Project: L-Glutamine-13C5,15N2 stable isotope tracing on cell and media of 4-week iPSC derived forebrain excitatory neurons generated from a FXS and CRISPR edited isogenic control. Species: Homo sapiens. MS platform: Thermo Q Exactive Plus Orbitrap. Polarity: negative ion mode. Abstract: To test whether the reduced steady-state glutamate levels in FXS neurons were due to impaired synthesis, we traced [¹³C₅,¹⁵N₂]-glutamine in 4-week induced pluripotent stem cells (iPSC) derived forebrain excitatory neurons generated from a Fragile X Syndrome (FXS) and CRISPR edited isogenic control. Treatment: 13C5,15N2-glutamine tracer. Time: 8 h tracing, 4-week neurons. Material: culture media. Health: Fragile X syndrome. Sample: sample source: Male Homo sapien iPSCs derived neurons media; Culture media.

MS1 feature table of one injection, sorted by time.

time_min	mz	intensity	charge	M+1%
0.30	132.056	9.2e5	-	-
0.30	136.051	3.4e5	-	-
0.35	112.984	4.2e5	-	-
0.47	112.984	3.5e5	-	-
0.54	136.051	2.8e5	-	-
0.57	132.056	8.3e5	-	-
0.57	81.044	2.9e5	-	-
0.62	112.984	4.0e5	-	-
0.62	136.051	2.3e5	-	-
0.74	136.051	1.6e5	-	-
0.79	112.984	3.5e5	-	-
0.81	143.107	2.8e5	-	-
0.81	136.051	2.4e5	-	-
0.84	91.029	5.8e5	-	-
0.93	91.029	6.5e5	-	-
0.96	132.056	9.9e5	-	-
0.98	116.927	3.6e5	-	-
1.01	136.051	3.1e5	-	-
1.10	136.051	8.1e5	1	7
1.10	202.073	3.3e5	-	-
1.10	212.094	2.1e5	-	-
1.10	100.998	1.6e5	-	-
1.10	230.105	1.5e5	-	-
1.10	182.047	1.3e5	-	-
1.10	255.100	1.2e5	-	-
1.10	229.084	1.2e5	-	-
1.23	136.051	5.8e5	-	-
1.32	117.019	1.4e5	-	-
1.42	114.019	3.9e5	-	-
1.42	191.093	2.0e5	-	-
1.42	115.014	1.3e5	-	-
1.44	136.051	1.0e6	1	6
1.44	159.067	9.4e5	-	-
1.44	122.035	9.4e5	-	-
1.44	123.055	9.2e5	-	-
1.44	150.066	9.1e5	-	-
1.44	163.062	8.5e5	-	-
1.44	90.008	8.1e5	-	-
1.44	186.078	8.0e5	-	-
1.44	124.051	7.9e5	-	-
1.44	147.067	7.7e5	1	7
1.44	175.062	7.2e5	-	-
1.44	99.019	6.5e5	-	-
1.44	121.040	5.9e5	-	-
1.44	198.078	5.9e5	-	-
1.44	93.008	5.9e5	-	-
1.44	144.056	5.6e5	-	-
1.44	172.062	5.5e5	-	-
1.44	146.071	5.2e5	-	-
1.44	189.078	5.2e5	-	-
1.44	95.024	5.1e5	-	-
1.44	177.078	4.6e5	-	-
1.44	108.019	4.6e5	-	-
1.44	149.046	4.5e5	-	-
1.44	173.046	4.5e5	-	-
1.44	173.083	4.5e5	-	-
1.44	213.089	4.1e5	-	-
1.44	146.035	4.0e5	-	-
1.44	137.035	4.0e5	-	-
1.44	187.062	3.9e5	-	-
1.44	108.056	3.9e5	-	-
1.44	111.055	3.9e5	-	-
1.44	160.051	3.7e5	-	-
1.44	133.040	3.7e5	-	-
1.44	210.078	3.4e5	-	-
1.44	190.073	3.3e5	-	-
1.44	119.024	3.3e5	-	-
1.44	125.035	3.3e5	-	-
1.44	134.071	3.3e5	-	-
1.44	111.019	3.3e5	-	-
1.44	184.062	3.2e5	-	-
1.44	216.089	3.2e5	-	-
1.44	116.024	3.2e5	-	-
1.44	161.082	3.0e5	-	-
1.44	135.030	3.0e5	-	-
1.44	214.073	3.0e5	-	-
1.44	185.083	3.0e5	-	-
1.44	200.094	2.9e5	-	-
1.44	183.067	2.8e5	-	-
1.44	164.046	2.8e5	-	-
1.44	119.060	2.8e5	-	-
1.44	158.046	2.8e5	-	-
1.44	135.055	2.8e5	-	-
1.44	165.077	2.5e5	-	-
1.44	138.030	2.5e5	-	-
1.44	123.019	2.5e5	-	-
1.44	156.056	2.4e5	-	-
1.44	158.072	2.4e5	-	-
1.44	201.078	2.4e5	-	-
1.44	120.019	2.4e5	-	-
1.44	152.046	2.4e5	-	-
1.44	96.008	2.4e5	-	-
1.44	174.067	2.3e5	-	-
1.44	135.067	2.3e5	-	-
1.44	164.082	2.2e5	-	-
1.44	174.078	2.2e5	-	-
1.44	191.057	2.2e5	-	-
1.44	162.078	2.2e5	-	-
1.44	139.050	2.2e5	-	-
1.44	117.020	2.2e5	-	-
